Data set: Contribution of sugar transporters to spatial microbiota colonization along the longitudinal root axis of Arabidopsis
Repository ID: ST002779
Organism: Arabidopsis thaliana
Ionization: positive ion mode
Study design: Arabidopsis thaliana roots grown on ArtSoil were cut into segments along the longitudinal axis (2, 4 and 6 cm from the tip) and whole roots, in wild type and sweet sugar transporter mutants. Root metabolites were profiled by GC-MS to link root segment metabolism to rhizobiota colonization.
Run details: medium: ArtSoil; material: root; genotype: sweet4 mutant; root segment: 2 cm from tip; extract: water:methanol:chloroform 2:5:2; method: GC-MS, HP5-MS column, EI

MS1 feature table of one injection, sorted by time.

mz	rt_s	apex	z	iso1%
187.1	451	3.3e3	-	-
208.0	451	2.9e3	-	-
170.0	451	1.4e3	-	-
355.0	452	1.5e3	-	-
95.0	452	1.8e3	-	-
83.0	452	1.5e3	-	-
97.1	453	4.2e3	-	-
68.1	453	3.4e3	-	-
109.0	453	2.9e3	-	-
66.9	453	2.9e3	-	-
82.0	453	2.3e3	-	-
124.1	453	1.6e3	-	-
137.0	453	1.5e3	-	-
133.0	453	1.0e4	-	-
256.0	453	6.7e3	1	21
89.0	453	3.1e3	-	-
163.0	453	1.1e4	1	19
211.0	453	7.4e3	1	16
194.9	453	4.2e3	1	16
98.0	453	4.1e3	-	-
166.0	455	2.7e3	-	-
168.0	455	1.5e3	-	-
151.0	455	3.0e3	-	-
355.0	458	1.5e3	1	34
187.0	458	1.3e3	-	-
116.0	460	1.9e3	-	-
176.0	460	1.8e3	-	-
102.0	460	5.8e3	-	-
191.0	460	4.2e3	1	24
355.0	460	1.7e3	-	-
266.9	460	1.4e3	-	-
146.1	460	5.0e3	-	-
86.0	460	4.7e3	-	-
119.0	460	3.7e3	-	-
104.0	460	3.2e3	-	-
171.0	460	1.7e3	-	-
100.0	460	3.3e3	-	-
253.0	461	9.2e3	1	24
225.0	461	3.7e3	1	22
236.9	461	2.9e3	1	18
227.0	461	2.8e3	1	16
216.0	463	3.2e3	-	-
231.1	463	1.3e3	-	-
188.0	463	3.2e3	-	-
172.0	463	1.7e3	-	-
114.0	463	1.3e3	-	-
128.0	463	1.9e3	-	-
140.1	463	1.7e3	-	-
70.1	464	1.1e4	-	-
99.1	464	7.5e3	-	-
170.2	464	7.0e3	1	18
84.1	464	7.0e3	-	-
98.1	464	6.4e3	-	-
112.1	464	4.9e3	-	-
83.1	464	3.4e3	-	-
141.1	464	2.4e3	-	-
113.1	464	6.6e3	-	-
82.0	464	1.6e3	-	-
89.0	466	2.3e3	-	-
140.0	466	1.8e3	-	-
139.0	466	5.2e3	-	-
99.0	468	1.4e3	-	-
82.0	468	2.3e3	-	-
112.1	468	9.3e3	-	-
181.0	468	7.0e3	1	14
169.0	469	2.8e3	-	-
66.9	469	2.4e3	-	-
84.0	471	2.0e3	-	-
89.0	471	2.3e3	-	-
216.1	471	1.5e3	-	-
98.1	473	1.9e3	-	-
112.0	473	1.4e3	-	-
200.0	475	1.9e3	-	-
81.0	475	1.8e3	-	-
232.0	475	1.5e3	-	-
285.1	475	1.0e4	1	15
91.0	475	5.9e3	-	-
108.0	475	4.4e3	-	-
116.0	475	4.4e3	-	-
143.0	475	3.9e3	-	-
88.0	475	3.4e3	-	-
198.0	475	2.4e3	-	-
109.0	475	2.2e3	-	-
120.0	475	1.7e3	-	-
118.0	475	6.6e3	-	-
86.0	475	2.8e3	-	-
194.9	475	1.8e3	-	-
121.0	475	1.7e3	-	-
117.0	476	1.1e4	-	-
215.1	476	8.1e3	1	19
132.0	476	7.0e3	-	-
83.0	476	3.7e3	-	-
145.0	476	2.0e3	-	-
371.1	477	2.7e3	1	33
248.9	477	1.9e3	1	30
369.1	478	9.0e3	-	-
370.1	478	3.8e3	-	-
265.0	478	2.5e3	-	-
156.0	478	8.3e3	1	19
71.1	479	5.3e3	-	-
99.0	479	1.3e3	-	-
85.1	479	3.7e3	-	-
141.1	479	1.6e3	-	-
128.0	479	2.5e3	-	-
246.1	479	2.2e3	1	24
129.0	479	2.1e3	-	-
142.0	479	1.4e3	-	-
100.0	480	6.3e3	-	-
101.0	480	2.8e3	-	-
193.1	482	6.0e3	1	19
138.9	482	1.7e3	-	-
87.0	482	3.1e3	-	-
170.0	482	2.9e3	-	-
98.0	485	1.6e3	-	-
227.1	485	4.3e3	1	25
212.0	485	1.3e3	-	-
217.0	485	2.9e3	-	-
211.0	486	2.9e3	-	-
180.0	489	4.2e3	1	11
379.1	489	3.1e3	1	15
322.0	489	2.0e3	-	-
207.0	490	8.7e3	1	22
265.0	490	7.3e3	1	27
248.9	490	4.1e3	-	-
250.9	490	1.7e3	-	-
285.0	490	1.4e3	-	-
205.0	490	1.6e3	-	-
192.9	490	1.4e3	1	24
66.9	490	2.5e3	-	-
116.0	490	2.3e3	-	-
132.0	490	6.2e3	-	-
204.1	490	5.0e3	-	-
115.0	490	3.6e3	-	-
157.0	490	3.3e3	-	-
101.0	490	3.1e3	-	-
102.0	490	1.9e3	-	-
84.0	490	1.7e3	-	-
100.0	491	9.1e3	-	-
87.0	491	7.4e3	-	-
186.1	491	6.4e3	1	19
64.0	491	4.3e3	-	-
114.0	491	3.1e3	-	-
155.0	491	2.6e3	-	-
65.0	491	1.6e3	-	-
141.0	491	1.6e3	-	-
174.1	491	6.7e3	-	-
96.0	492	2.4e3	-	-
209.0	492	2.0e3	-	-
221.0	493	2.4e3	1	16
144.0	495	2.1e3	-	-
248.0	495	2.5e3	-	-
104.0	496	2.2e3	-	-
101.0	496	7.4e3	-	-
191.1	496	4.4e3	1	23
88.1	496	4.3e3	-	-
61.0	496	2.7e3	-	-
145.0	496	2.3e3	-	-
90.0	496	1.9e3	-	-
152.0	496	1.8e3	-	-
115.0	497	3.6e3	-	-
89.0	497	3.3e3	-	-
95.0	497	2.4e3	-	-
205.1	497	2.2e3	1	23
100.0	497	5.9e3	-	-
65.0	497	1.5e3	-	-
181.0	499	3.3e3	-	-
98.0	499	1.9e3	-	-
228.0	499	1.8e3	-	-
231.1	499	1.8e3	1	26
194.0	499	4.8e3	-	-
193.0	499	1.7e3	-	-
195.0	499	1.5e3	-	-
120.9	499	1.3e3	-	-
241.0	500	5.0e3	-	-
211.0	500	2.8e3	1	16
225.0	500	2.0e3	-	-
243.0	500	1.4e3	1	28
336.0	500	1.1e4	1	22
242.0	500	2.9e3	-	-
227.0	500	2.8e3	-	-
144.0	502	2.0e3	-	-
217.0	502	4.2e3	1	23
114.0	504	1.8e3	-	-
209.0	505	1.6e3	-	-
91.1	505	8.1e3	1	14
80.0	505	5.6e3	-	-
115.0	505	4.9e3	-	-
128.0	505	2.6e3	-	-
65.0	505	6.1e3	-	-
105.0	505	4.5e3	-	-
119.0	505	4.0e3	-	-
159.1	505	2.3e3	-	-
145.0	505	2.0e3	-	-
64.0	505	3.0e3	-	-
113.1	506	3.1e3	-	-
116.0	507	7.2e3	-	-
71.1	507	6.2e3	-	-
141.1	507	1.7e3	-	-
132.1	507	1.0e4	-	-
85.1	507	7.7e3	-	-
